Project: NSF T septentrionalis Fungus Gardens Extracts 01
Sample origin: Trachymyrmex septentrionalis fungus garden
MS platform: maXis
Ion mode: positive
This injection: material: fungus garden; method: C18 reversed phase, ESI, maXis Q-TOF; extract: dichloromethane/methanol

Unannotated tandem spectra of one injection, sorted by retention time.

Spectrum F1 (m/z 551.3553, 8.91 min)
Mass | Intensity
:--- | :---
185.0806 | 13
186.0855 | 6
225.0522 | 7
247.9295 | 6
250.1421 | 7
251.0937 | 9
267.0869 | 11
268.0880 | 7
283.1084 | 7
311.3040 | 7
321.1753 | 7
323.1492 | 11
327.1111 | 11
351.1417 | 12
379.2157 | 8
382.2566 | 6
393.1520 | 8
401.2455 | 7
439.2318 | 19
446.0844 | 8
447.1012 | 6
471.2056 | 16
492.3536 | 15
495.0978 | 7
533.3477 | 17
534.3389 | 18
549.4901 | 9
551.3586 | 100

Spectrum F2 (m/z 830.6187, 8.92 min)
Mass | Intensity
:--- | :---
191.0311 | 5
261.1642 | 3
291.9176 | 3
309.1216 | 4
311.2630 | 3
311.2949 | 100
312.2990 | 15
317.9830 | 3
364.7501 | 5
400.9800 | 4
409.2158 | 5
451.2336 | 4
469.1914 | 4
469.2765 | 6
533.2717 | 5
535.4681 | 4
537.4850 | 14
606.8545 | 5
617.2006 | 4
630.3975 | 4
641.3575 | 4
642.3714 | 3
692.4199 | 6
718.4131 | 5
771.4586 | 4
775.3879 | 3
817.4675 | 3
828.4214 | 4

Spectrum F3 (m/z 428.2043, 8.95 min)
Mass | Intensity
:--- | :---
178.0772 | 17
187.1577 | 6
189.1621 | 5
193.1222 | 10
196.1208 | 6
200.0775 | 7
207.2105 | 6
211.1453 | 7
221.1287 | 31
222.1358 | 8
237.1202 | 9
255.0558 | 5
268.0792 | 19
283.1967 | 6
292.2599 | 9
293.2274 | 6
298.3456 | 6
299.2363 | 6
321.2432 | 8
324.1417 | 100
324.2587 | 7
325.1442 | 21
350.1626 | 5
362.3357 | 22
363.3472 | 6
372.1309 | 5
408.3503 | 5
428.2053 | 33

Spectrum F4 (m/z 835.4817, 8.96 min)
Mass | Intensity
:--- | :---
408.3327 | 1
537.4828 | 1
641.3389 | 1
663.3340 | 1
664.3477 | 1
835.4810 | 100

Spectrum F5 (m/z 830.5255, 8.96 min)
Mass | Intensity
:--- | :---
184.0726 | 22
211.1387 | 11
216.0808 | 10
229.1448 | 24
230.1444 | 16
244.0792 | 14
297.1098 | 10
308.7781 | 10
311.2951 | 39
339.1807 | 25
339.2210 | 13
362.3359 | 10
403.3220 | 20
413.2136 | 20
438.1846 | 11
457.2714 | 14
537.4885 | 22
587.3298 | 10
641.3521 | 100
642.3569 | 59
659.3719 | 18
660.3885 | 10
715.4387 | 11
787.4544 | 10
813.4987 | 96
814.5089 | 96
815.5211 | 15
828.4379 | 12

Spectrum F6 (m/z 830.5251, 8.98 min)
Mass | Intensity
:--- | :---
229.1446 | 22
242.8781 | 10
247.1517 | 8
289.1713 | 7
307.1181 | 8
311.2902 | 25
357.1879 | 15
413.2131 | 26
414.2194 | 8
416.1266 | 8
439.3051 | 9
440.2667 | 12
457.2906 | 10
469.0340 | 9
501.3739 | 8
513.3032 | 7
524.4750 | 10
537.4889 | 9
641.3489 | 92
642.3564 | 15
659.3564 | 18
660.3631 | 10
663.3336 | 10
774.5004 | 11
793.4825 | 7
813.4954 | 100
814.5045 | 52
815.5069 | 11

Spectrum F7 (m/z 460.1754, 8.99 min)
Mass | Intensity
:--- | :---
167.0841 | 2
181.0689 | 3
189.1277 | 29
190.1304 | 2
191.1299 | 2
195.0853 | 2
197.0965 | 5
208.0874 | 2
209.0954 | 4
209.1385 | 2
222.1024 | 2
237.1272 | 100
238.1311 | 18
239.0642 | 2
239.1386 | 2
279.1724 | 3
293.1931 | 3
294.1906 | 2
300.0522 | 6
315.0711 | 2
325.1683 | 2
326.0755 | 2
356.1077 | 3
374.1550 | 2
404.1154 | 50
405.1141 | 10
406.1118 | 3
460.1765 | 14

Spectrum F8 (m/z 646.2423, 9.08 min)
Mass | Intensity
:--- | :---
179.1079 | 2
197.1135 | 1
206.0526 | 1
220.0997 | 1
243.1185 | 1
244.0526 | 2
266.0319 | 2
293.2107 | 1
303.1583 | 1
354.2162 | 1
361.9728 | 3
362.9762 | 2
391.3044 | 2
404.1812 | 2
419.0353 | 1
438.1735 | 100
439.1790 | 29
440.1752 | 10
474.0974 | 3
476.0942 | 2
516.0980 | 2
545.2758 | 1
569.4183 | 1
590.3921 | 2
643.3604 | 1
643.4435 | 1
643.5630 | 1
646.2404 | 30

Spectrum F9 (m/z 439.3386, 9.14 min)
Mass | Intensity
:--- | :---
166.9886 | 8
167.9887 | 7
169.9890 | 8
203.1067 | 5
208.1132 | 5
228.2304 | 6
229.0684 | 9
246.9522 | 5
253.1962 | 9
256.2226 | 9
258.2762 | 11
269.9496 | 4
271.1268 | 5
272.1052 | 7
277.1413 | 6
311.1678 | 6
325.2174 | 9
327.1966 | 5
338.3456 | 13
341.2005 | 6
359.1290 | 5
382.3878 | 6
406.2131 | 8
411.2947 | 5
437.3571 | 6
437.3936 | 5
439.3364 | 100

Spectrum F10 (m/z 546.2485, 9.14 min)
Mass | Intensity
:--- | :---
175.1115 | 6
191.1447 | 3
192.1461 | 4
201.0801 | 5
222.1093 | 3
231.1736 | 100
232.1810 | 12
240.1230 | 5
255.1490 | 3
293.1743 | 22
294.1724 | 4
316.0887 | 4
377.1947 | 4
379.2533 | 5
391.2733 | 5
396.1467 | 8
397.1477 | 3
434.1205 | 3
434.2631 | 4
435.2506 | 4
449.2663 | 3
475.3749 | 3
489.3127 | 4
490.1872 | 15
491.1839 | 5
533.3383 | 9
544.3537 | 4
546.2473 | 33

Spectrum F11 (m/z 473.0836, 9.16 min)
Mass | Intensity
:--- | :---
167.9940 | 50
169.9882 | 6
170.9930 | 5
179.9924 | 7
186.9431 | 5
189.1252 | 7
190.1345 | 7
191.1175 | 6
204.0849 | 6
207.9882 | 8
208.9935 | 5
211.0947 | 5
222.0063 | 16
229.0040 | 6
239.1360 | 5
277.1006 | 5
278.1027 | 15
290.0956 | 6
306.0960 | 100
307.1011 | 37
314.0536 | 5
338.3404 | 7
339.3522 | 8
360.3248 | 6
386.3404 | 10
418.1274 | 5
453.3056 | 5
470.4062 | 5

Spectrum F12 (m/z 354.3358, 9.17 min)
Mass | Intensity
:--- | :---
184.1717 | 12
185.1711 | 14
198.1911 | 7
199.1912 | 14
199.9640 | 12
212.2002 | 17
213.2110 | 8
217.1445 | 16
223.2057 | 8
226.2186 | 18
228.0478 | 38
231.0430 | 7
240.0418 | 8
245.2251 | 8
254.2514 | 11
266.2510 | 8
268.2632 | 29
269.2768 | 12
270.2710 | 22
271.2744 | 9
272.2357 | 11
283.2777 | 9
296.2948 | 10
310.3639 | 13
314.9538 | 7
352.2024 | 9
352.3598 | 77
354.3391 | 100

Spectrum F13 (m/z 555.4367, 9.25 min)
Mass | Intensity
:--- | :---
179.1086 | 4
180.1395 | 6
181.1255 | 5
190.1229 | 37
206.1223 | 5
207.1001 | 4
208.1322 | 35
209.1156 | 5
216.1023 | 6
218.1161 | 23
219.1229 | 6
234.1126 | 27
236.1280 | 96
237.1343 | 7
238.2234 | 3
252.1215 | 12
254.1386 | 100
255.1424 | 12
274.1056 | 4
303.1551 | 14
304.1923 | 3
337.1791 | 3
355.0747 | 3
385.2186 | 3
386.2299 | 5
443.2940 | 5
483.3782 | 5
498.3575 | 9

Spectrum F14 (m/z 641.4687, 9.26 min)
Mass | Intensity
:--- | :---
189.1248 | 18
190.1621 | 14
205.1737 | 26
207.1329 | 10
216.1358 | 40
217.1410 | 9
218.1532 | 13
234.1535 | 15
236.1307 | 16
244.1344 | 12
278.1384 | 15
280.1509 | 37
281.1504 | 13
289.1876 | 14
298.1618 | 66
299.1664 | 12
317.1884 | 11
335.1923 | 10
410.2881 | 14
471.1678 | 9
475.3824 | 11
477.3188 | 100
478.3240 | 53
529.3221 | 19
530.3307 | 12
581.4368 | 11
584.3865 | 11
609.4633 | 9

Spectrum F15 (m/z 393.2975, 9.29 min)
Mass | Intensity
:--- | :---
167.9939 | 18
185.0399 | 15
198.9579 | 12
201.1616 | 16
208.1732 | 14
239.9833 | 13
243.0618 | 18
281.1712 | 55
311.1607 | 12
329.9442 | 16
333.2349 | 10
355.2467 | 12
390.3363 | 13
393.2960 | 100

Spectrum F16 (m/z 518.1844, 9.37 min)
Mass | Intensity
:--- | :---
166.9891 | 9
180.0558 | 7
183.1353 | 10
197.1028 | 8
218.0073 | 7
223.0634 | 7
243.2097 | 7
249.1409 | 7
251.0450 | 88
252.0486 | 15
262.1962 | 8
281.0521 | 8
281.1249 | 7
313.1606 | 8
336.2622 | 12
344.9693 | 7
355.2473 | 7
377.1859 | 20
378.1915 | 7
391.1990 | 7
398.1199 | 6
406.0601 | 13
408.0515 | 10
417.1851 | 8
442.1631 | 8
462.1174 | 12
503.3232 | 12
518.1840 | 100

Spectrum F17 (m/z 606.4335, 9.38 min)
Mass | Intensity
:--- | :---
189.1283 | 14
190.1205 | 12
207.0028 | 18
207.1349 | 11
217.1193 | 19
235.1287 | 17
258.1462 | 62
259.1528 | 22
276.1161 | 13
276.1561 | 100
289.0873 | 9
294.1759 | 10
295.1529 | 15
298.2072 | 11
322.1655 | 47
323.1707 | 9
335.2005 | 9
336.1825 | 50
364.1700 | 33
395.2403 | 10
412.3037 | 10
434.2973 | 30
442.2900 | 11
464.3138 | 10
496.2820 | 27
547.2901 | 26
603.4874 | 13
604.4495 | 13

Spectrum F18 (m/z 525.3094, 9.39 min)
Mass | Intensity
:--- | :---
169.0300 | 9
207.1029 | 12
225.0540 | 11
246.1080 | 10
261.2310 | 8
275.0963 | 13
280.1098 | 9
289.0835 | 11
297.2084 | 9
323.1331 | 13
355.2823 | 8
356.1129 | 14
357.1196 | 21
358.1132 | 26
361.0291 | 9
369.3501 | 10
381.2121 | 17
412.1241 | 8
471.3273 | 8
485.2834 | 11
508.4136 | 8
522.1807 | 9
522.3719 | 8
522.5088 | 8
522.6302 | 8
523.4380 | 18
523.6048 | 12
525.3052 | 100

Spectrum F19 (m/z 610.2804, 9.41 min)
Mass | Intensity
:--- | :---
189.1280 | 3
217.1590 | 8
258.1475 | 1
276.1576 | 2
281.1531 | 6
295.2058 | 100
296.2087 | 23
297.2127 | 3
300.0541 | 1
316.0833 | 2
322.1678 | 1
356.1141 | 12
357.1165 | 3
358.1156 | 1
387.2306 | 2
443.2911 | 7
444.2981 | 2
554.2157 | 3
555.2214 | 1
610.2792 | 15

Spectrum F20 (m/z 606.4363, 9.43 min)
Mass | Intensity
:--- | :---
189.1264 | 8
216.1391 | 2
217.1199 | 4
217.1588 | 13
218.1264 | 4
234.1548 | 3
235.1334 | 8
236.1321 | 3
239.1454 | 2
258.1474 | 21
276.1591 | 29
277.1636 | 4
279.1755 | 3
281.1533 | 6
294.1661 | 2
295.2061 | 100
322.1634 | 15
336.1799 | 11
340.1683 | 2
356.1125 | 13
364.1765 | 7
382.1819 | 6
434.2863 | 16
435.2900 | 4
443.2913 | 6
494.3199 | 4
554.2154 | 4
606.4313 | 6

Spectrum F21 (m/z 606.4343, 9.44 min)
Mass | Intensity
:--- | :---
190.1218 | 5
191.1446 | 5
207.0063 | 4
217.1202 | 10
217.1603 | 6
225.0593 | 4
235.1293 | 11
245.1192 | 4
258.1506 | 20
259.1554 | 4
276.1573 | 56
277.1587 | 10
295.2045 | 100
304.1514 | 5
309.2762 | 4
316.0782 | 4
322.1634 | 22
336.1772 | 16
356.1171 | 13
364.1741 | 11
382.1861 | 11
434.2891 | 33
435.3031 | 4
443.2899 | 15
494.3060 | 15
547.2901 | 4
603.3845 | 4
606.4313 | 6

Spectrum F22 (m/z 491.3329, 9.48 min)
Mass | Intensity
:--- | :---
172.8656 | 12
189.1115 | 10
244.9071 | 10
265.0612 | 23
265.1442 | 14
266.0604 | 16
268.2976 | 8
269.2028 | 8
274.1584 | 7
321.1267 | 31
325.1681 | 11
331.1573 | 7
332.9554 | 7
347.1752 | 7
351.3769 | 7
364.9218 | 7
377.1886 | 28
378.1884 | 10
379.2089 | 63
379.2692 | 7
380.2064 | 10
433.3662 | 7
435.3365 | 10
437.2277 | 7
439.4215 | 7
457.4235 | 9
489.3009 | 7
491.3323 | 100

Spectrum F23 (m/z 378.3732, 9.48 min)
Mass | Intensity
:--- | :---
191.1802 | 4
193.1982 | 5
195.1693 | 7
196.1676 | 14
205.1969 | 7
209.0479 | 9
211.0414 | 8
224.1995 | 6
233.1138 | 8
234.1236 | 6
237.2533 | 7
247.2035 | 7
252.2648 | 8
257.2383 | 7
261.2961 | 8
262.2644 | 6
279.2736 | 11
280.2643 | 6
296.2932 | 30
298.3121 | 7
301.2489 | 5
317.1738 | 5
322.3273 | 7
344.2318 | 6
347.1775 | 5
347.2827 | 7
364.2254 | 5
378.3687 | 100

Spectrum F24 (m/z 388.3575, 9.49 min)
Mass | Intensity
:--- | :---
182.1528 | 13
189.1614 | 12
223.0577 | 12
224.1983 | 6
231.9915 | 8
247.2403 | 11
267.0673 | 5
273.2567 | 7
276.1073 | 10
284.2915 | 43
285.1669 | 15
292.2723 | 10
301.0216 | 8
304.2538 | 11
304.2871 | 10
308.2909 | 8
359.1561 | 9
360.1118 | 18
370.2623 | 15
370.3455 | 12
386.2411 | 11
386.3775 | 11
388.3594 | 100

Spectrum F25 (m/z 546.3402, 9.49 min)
Mass | Intensity
:--- | :---
191.1425 | 100
192.1527 | 12
206.0986 | 39
207.1082 | 22
209.0022 | 32
235.0788 | 13
247.1345 | 13
251.0435 | 14
265.0777 | 16
288.1967 | 14
295.1948 | 14
307.1136 | 13
312.0898 | 14
314.1660 | 14
315.1367 | 12
322.0726 | 15
359.2961 | 16
371.2055 | 36
372.2172 | 16
377.1811 | 14
378.1956 | 11
387.2945 | 12
389.2669 | 10
396.2414 | 12
421.2066 | 10
433.2716 | 14
544.4794 | 10
546.3464 | 19

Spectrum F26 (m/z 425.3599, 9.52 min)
Mass | Intensity
:--- | :---
167.9927 | 3
187.1546 | 2
191.1437 | 7
202.1189 | 1
203.0394 | 2
227.1770 | 2
233.1392 | 1
243.1678 | 2
260.0218 | 3
260.1408 | 2
292.8652 | 2
299.1630 | 6
300.1623 | 4
313.1862 | 2
314.1918 | 23
315.1917 | 4
316.0824 | 14
316.1921 | 1
343.1801 | 2
343.2048 | 1
355.2230 | 5
356.2219 | 2
368.1213 | 2
370.2529 | 9
371.2479 | 3
372.1412 | 8
422.4725 | 1
425.3619 | 100

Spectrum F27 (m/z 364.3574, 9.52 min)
Mass | Intensity
:--- | :---
165.9709 | 4
167.9196 | 2
175.1540 | 4
177.1655 | 5
191.1927 | 4
199.9650 | 100
200.9734 | 4
201.0544 | 1
202.0879 | 2
202.1916 | 2
207.1202 | 3
237.1207 | 2
238.2561 | 2
252.2398 | 5
270.2812 | 8
282.2853 | 4
282.3017 | 5
283.2751 | 2
284.2954 | 16
305.2039 | 3
306.1365 | 5
309.2338 | 6
310.2236 | 4
326.0563 | 1
362.3308 | 5
364.3535 | 25

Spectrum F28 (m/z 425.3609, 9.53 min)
Mass | Intensity
:--- | :---
167.9869 | 2
181.1231 | 4
191.1416 | 4
198.0893 | 6
201.1631 | 2
208.0268 | 3
219.0030 | 2
227.0388 | 2
257.2436 | 2
257.2648 | 3
288.1895 | 2
289.2000 | 3
296.9815 | 3
299.1636 | 7
300.1647 | 3
309.1950 | 5
314.1866 | 14
314.2223 | 4
315.1947 | 4
316.0808 | 7
355.2311 | 9
372.1431 | 9
373.1450 | 5
374.7861 | 4
382.1742 | 3
396.3174 | 3
407.4059 | 4
425.3589 | 100

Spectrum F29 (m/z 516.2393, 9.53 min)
Mass | Intensity
:--- | :---
173.1457 | 11
190.1302 | 19
209.1326 | 30
223.1097 | 16
237.1288 | 100
238.1274 | 10
251.0467 | 17
265.1897 | 10
278.1732 | 24
279.1722 | 19
291.1677 | 18
293.1953 | 63
294.2107 | 16
300.0615 | 13
309.2818 | 10
349.2552 | 27
356.1162 | 23
404.1209 | 19
412.1764 | 42
413.1911 | 19
458.1497 | 15
458.1857 | 14
459.1624 | 26
459.2952 | 11
505.4275 | 11
513.4150 | 21
514.4171 | 14
516.2345 | 11

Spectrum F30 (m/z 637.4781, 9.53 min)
Mass | Intensity
:--- | :---
167.9941 | 9
189.2071 | 9
211.0643 | 10
223.1436 | 100
227.1279 | 9
269.1462 | 28
303.1513 | 9
307.2095 | 17
335.2036 | 24
353.2075 | 32
354.2090 | 23
362.0655 | 12
364.3578 | 10
381.2754 | 54
382.2819 | 12
395.2884 | 9
423.2831 | 23
441.2964 | 15
465.3326 | 68
466.1228 | 15
466.3338 | 15
493.4203 | 12
553.4203 | 9
577.4648 | 18
578.4783 | 10
579.2673 | 13
634.4484 | 12
635.4253 | 10

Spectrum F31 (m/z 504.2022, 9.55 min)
Mass | Intensity
:--- | :---
177.1190 | 13
191.1419 | 77
195.1020 | 11
209.1552 | 12
211.0768 | 10
229.1642 | 10
239.1043 | 28
251.0461 | 100
252.0485 | 16
281.1560 | 22
295.1531 | 11
298.0997 | 11
303.2006 | 13
323.1995 | 23
325.3232 | 11
330.0996 | 64
337.2124 | 18
339.2181 | 11
339.2786 | 12
354.0916 | 11
356.1173 | 34
375.2096 | 12
377.1867 | 10
386.3701 | 17
428.2084 | 11
448.1388 | 42
501.4056 | 11
504.1984 | 64

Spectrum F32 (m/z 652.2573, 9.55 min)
Mass | Intensity
:--- | :---
168.0002 | 6
173.0945 | 5
217.1059 | 6
247.2057 | 28
248.2101 | 6
269.1513 | 8
273.1075 | 7
332.2001 | 7
359.1274 | 5
367.3210 | 5
390.0429 | 6
394.2951 | 8
416.2723 | 6
446.0905 | 100
447.0952 | 40
448.0861 | 27
484.0866 | 6
485.2769 | 7
487.2748 | 7
488.2808 | 11
592.3708 | 6
593.3979 | 8
596.1928 | 69
597.2025 | 21
598.1962 | 19
599.1959 | 10
649.5479 | 9
652.2577 | 75

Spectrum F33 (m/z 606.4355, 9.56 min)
Mass | Intensity
:--- | :---
175.1069 | 2
188.1056 | 2
189.1269 | 2
192.0608 | 2
216.1367 | 3
217.1208 | 3
234.0804 | 3
235.1359 | 4
258.1482 | 4
262.1428 | 4
276.1597 | 45
277.1646 | 8
280.1532 | 2
295.2037 | 2
304.1535 | 28
305.1588 | 5
322.1640 | 100
323.1703 | 14
324.1664 | 3
388.2774 | 4
389.2875 | 3
416.2801 | 4
434.2886 | 29
435.2915 | 7
546.4158 | 5
547.4232 | 4
589.3917 | 2
606.4317 | 9

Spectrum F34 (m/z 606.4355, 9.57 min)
Mass | Intensity
:--- | :---
192.0698 | 3
192.1447 | 2
217.1199 | 2
219.1422 | 3
235.1303 | 6
258.1487 | 5
259.1550 | 2
262.1453 | 7
276.1591 | 35
277.1642 | 2
280.1520 | 3
286.1387 | 2
304.1546 | 40
305.1548 | 6
322.1644 | 100
323.1677 | 14
324.1746 | 6
336.1825 | 2
383.1689 | 2
388.2854 | 7
416.2768 | 3
417.2866 | 2
430.3214 | 2
434.2914 | 28
435.3025 | 3
546.4137 | 6
603.4014 | 2
606.4333 | 11

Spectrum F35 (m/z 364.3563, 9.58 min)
Mass | Intensity
:--- | :---
165.9809 | 3
166.9893 | 4
185.9409 | 2
187.0331 | 2
191.1799 | 2
199.9650 | 100
200.2531 | 1
200.9652 | 6
233.0648 | 2
242.0457 | 2
256.2758 | 1
278.1767 | 2
280.2572 | 2
281.2672 | 2
282.2782 | 1
283.2784 | 1
284.2947 | 47
285.3016 | 5
292.1110 | 1
294.9728 | 1
325.3258 | 2
362.2466 | 2
364.3578 | 9

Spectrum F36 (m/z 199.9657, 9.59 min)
Mass | Intensity
:--- | :---
165.9809 | 34
166.0208 | 12
166.1349 | 4
166.9842 | 100
168.9810 | 18
181.0640 | 10
186.0849 | 4
187.1157 | 10
199.9684 | 56

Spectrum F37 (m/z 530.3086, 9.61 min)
Mass | Intensity
:--- | :---
173.1310 | 38
178.1644 | 8
189.1039 | 9
199.1478 | 8
217.1984 | 9
231.1040 | 8
231.1749 | 11
247.0121 | 12
247.2053 | 71
268.0770 | 11
299.2552 | 10
308.2982 | 10
313.2780 | 7
321.1784 | 8
325.2157 | 12
334.3090 | 8
351.2716 | 8
362.1821 | 7
362.2661 | 9
362.3409 | 77
363.3445 | 19
364.3505 | 7
367.1673 | 8
416.2442 | 10
474.2425 | 66
475.2416 | 29
528.3679 | 7
530.3113 | 100

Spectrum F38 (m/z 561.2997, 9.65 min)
Mass | Intensity
:--- | :---
185.1129 | 8
189.1282 | 10
193.1054 | 12
197.1375 | 14
198.1352 | 9
210.1351 | 10
233.1542 | 9
235.1709 | 9
247.2054 | 85
261.2213 | 10
267.2145 | 14
277.1986 | 13
281.2946 | 12
282.2762 | 25
295.2101 | 100
296.2126 | 20
307.1076 | 8
310.3048 | 24
312.2340 | 15
313.2463 | 11
356.1128 | 19
360.3230 | 20
377.1850 | 12
378.1971 | 11
394.3137 | 77
395.3175 | 14
477.2818 | 9
504.3269 | 9

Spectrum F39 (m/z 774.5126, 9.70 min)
Mass | Intensity
:--- | :---
270.1499 | 2
288.1627 | 2
289.1560 | 2
306.1665 | 2
308.1704 | 1
316.1553 | 4
334.1702 | 8
335.1675 | 3
350.1613 | 2
352.1753 | 6
353.1842 | 4
366.3722 | 2
367.3728 | 2
389.2419 | 1
407.3334 | 5
409.3556 | 4
433.3026 | 1
517.2960 | 1
602.3628 | 5
654.4641 | 2
655.4807 | 2
659.4361 | 2
712.4559 | 1
714.4879 | 17
715.4903 | 7
716.4965 | 3
772.4960 | 11
774.5112 | 100

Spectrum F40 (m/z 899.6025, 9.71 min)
Mass | Intensity
:--- | :---
219.1731 | 35
220.1772 | 4
238.1370 | 2
270.2367 | 2
296.3024 | 2
309.2808 | 2
319.2178 | 3
362.2719 | 2
365.2272 | 2
383.1377 | 2
398.2524 | 2
404.1676 | 2
406.1865 | 10
419.3815 | 2
453.2740 | 2
478.3565 | 3
488.2942 | 2
572.3925 | 3
599.4952 | 2
600.5327 | 2
604.0585 | 2
652.4442 | 3
681.4377 | 4
683.4307 | 3
812.4971 | 2
842.5560 | 2
897.6074 | 3
899.6027 | 100

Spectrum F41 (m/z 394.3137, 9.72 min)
Mass | Intensity
:--- | :---
167.9995 | 19
177.1614 | 11
178.1649 | 7
184.1956 | 12
195.1747 | 8
199.9607 | 10
205.1931 | 7
210.1780 | 10
212.1939 | 8
223.2010 | 8
238.2460 | 11
252.2620 | 10
253.1773 | 15
267.1581 | 10
275.2762 | 14
293.2819 | 18
293.3394 | 15
305.2240 | 11
308.3022 | 11
310.3081 | 18
311.8597 | 7
312.3273 | 16
314.2417 | 7
316.2046 | 9
337.2754 | 8
392.2057 | 12
392.3002 | 8
392.3879 | 100

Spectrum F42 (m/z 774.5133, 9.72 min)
Mass | Intensity
:--- | :---
199.9662 | 2
234.1800 | 1
242.1486 | 2
332.1839 | 1
334.1636 | 7
335.1703 | 5
352.1738 | 6
353.1910 | 2
362.2287 | 2
366.3731 | 2
367.3796 | 2
407.3261 | 2
408.2362 | 3
409.3399 | 1
412.3525 | 2
413.2002 | 1
505.3434 | 2
564.3939 | 2
602.3644 | 3
655.4611 | 2
658.4392 | 1
697.5139 | 2
712.4737 | 2
714.4925 | 23
715.4899 | 9
716.5060 | 2
772.5051 | 11
774.5117 | 100

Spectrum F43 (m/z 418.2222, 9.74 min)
Mass | Intensity
:--- | :---
167.9936 | 100
168.0228 | 16
168.0481 | 20
170.0026 | 9
189.1689 | 20
191.0827 | 6
195.1221 | 14
203.1783 | 16
215.1757 | 15
224.0184 | 28
227.1824 | 5
249.1330 | 10
273.1666 | 14
293.1417 | 11
293.1799 | 11
335.1142 | 11
363.2897 | 15
376.2211 | 12
377.3036 | 13
415.4093 | 14
416.3205 | 15
418.2163 | 6

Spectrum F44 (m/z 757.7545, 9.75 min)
Mass | Intensity
:--- | :---
195.1664 | 1
197.0803 | 1
198.1883 | 1
199.9691 | 2
284.2935 | 10
285.2925 | 3
297.3041 | 1
310.3058 | 1
366.2549 | 1
366.3731 | 100
367.3760 | 23
368.3747 | 5
375.2206 | 1
389.3517 | 2
391.2538 | 1
392.3871 | 95
392.4556 | 1
393.3932 | 30
394.3976 | 5
395.3312 | 2
510.4094 | 1
570.3796 | 1
603.5732 | 1
644.4922 | 1
699.4680 | 2
739.5241 | 1
754.5298 | 2
755.4817 | 1

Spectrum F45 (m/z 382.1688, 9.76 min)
Mass | Intensity
:--- | :---
165.9772 | 3
166.9891 | 4
169.0138 | 1
199.9662 | 100
200.9701 | 12
201.9626 | 11
340.3626 | 4
341.3613 | 1

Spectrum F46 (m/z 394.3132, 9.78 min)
Mass | Intensity
:--- | :---
166.9876 | 6
167.9893 | 4
195.1727 | 5
199.9678 | 13
208.0257 | 3
212.2311 | 5
226.1268 | 5
233.2227 | 10
238.2135 | 4
240.2288 | 8
241.2338 | 2
251.2292 | 7
268.2995 | 9
275.2709 | 12
293.2775 | 9
294.2993 | 4
308.3045 | 4
310.3100 | 21
311.3090 | 4
312.1842 | 4
312.3189 | 4
323.2691 | 4
341.3230 | 4
366.3322 | 3
376.2009 | 4
379.3116 | 9
392.2053 | 3
392.3863 | 100

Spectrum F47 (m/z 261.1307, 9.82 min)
Mass | Intensity
:--- | :---
183.0897 | 29
184.0978 | 38
199.1444 | 11
202.1312 | 18
204.1857 | 12
206.1417 | 18
225.0412 | 9
261.1304 | 100

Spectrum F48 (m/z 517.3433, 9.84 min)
Mass | Intensity
:--- | :---
175.0179 | 4
185.1281 | 4
188.1429 | 4
225.1618 | 4
227.1662 | 4
251.0485 | 68
251.1806 | 4
252.0463 | 6
307.1094 | 91
308.1092 | 9
313.2801 | 4
350.2836 | 44
351.2421 | 4
351.2916 | 13
363.1724 | 100
363.2663 | 5
364.1773 | 29
365.1756 | 4
377.1901 | 6
381.1841 | 8
404.2760 | 6
405.2166 | 4
407.2343 | 8
408.2446 | 4
419.2386 | 13
445.4224 | 4
503.3338 | 6
515.4456 | 5

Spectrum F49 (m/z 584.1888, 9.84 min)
Mass | Intensity
:--- | :---
163.0315 | 3
185.1007 | 9
190.1264 | 2
193.0237 | 2
222.2228 | 6
223.0975 | 2
235.0984 | 2
245.1107 | 21
246.1194 | 3
282.1871 | 19
282.2787 | 2
283.1907 | 3
307.1216 | 5
308.1236 | 2
333.1084 | 2
335.1252 | 33
336.1269 | 9
337.1257 | 3
417.2023 | 100
418.2083 | 25
419.1994 | 10
420.2013 | 3
470.1887 | 2
471.3248 | 3
498.2823 | 2
566.4557 | 6
567.4562 | 2
581.3857 | 2

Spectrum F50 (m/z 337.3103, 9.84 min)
Mass | Intensity
:--- | :---
218.8674 | 2
224.1245 | 4
254.2348 | 2
256.2224 | 2
256.2631 | 100
257.2643 | 12
266.2783 | 3
286.2178 | 5
294.0085 | 2

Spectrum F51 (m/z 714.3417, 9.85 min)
Mass | Intensity
:--- | :---
187.1462 | 4
207.1050 | 7
210.0760 | 6
239.1431 | 7
250.2218 | 7
256.0888 | 6
279.2722 | 4
284.0873 | 5
295.2014 | 5
322.1064 | 4
356.1152 | 16
357.1123 | 6
368.2075 | 15
369.2110 | 11
399.2675 | 100
400.2728 | 30
401.2728 | 6
413.2513 | 5
421.2547 | 12
523.4685 | 7
524.4607 | 5
543.3019 | 7
547.3611 | 7
548.3598 | 6
577.5308 | 5
615.4079 | 4
658.2642 | 5
714.3463 | 34
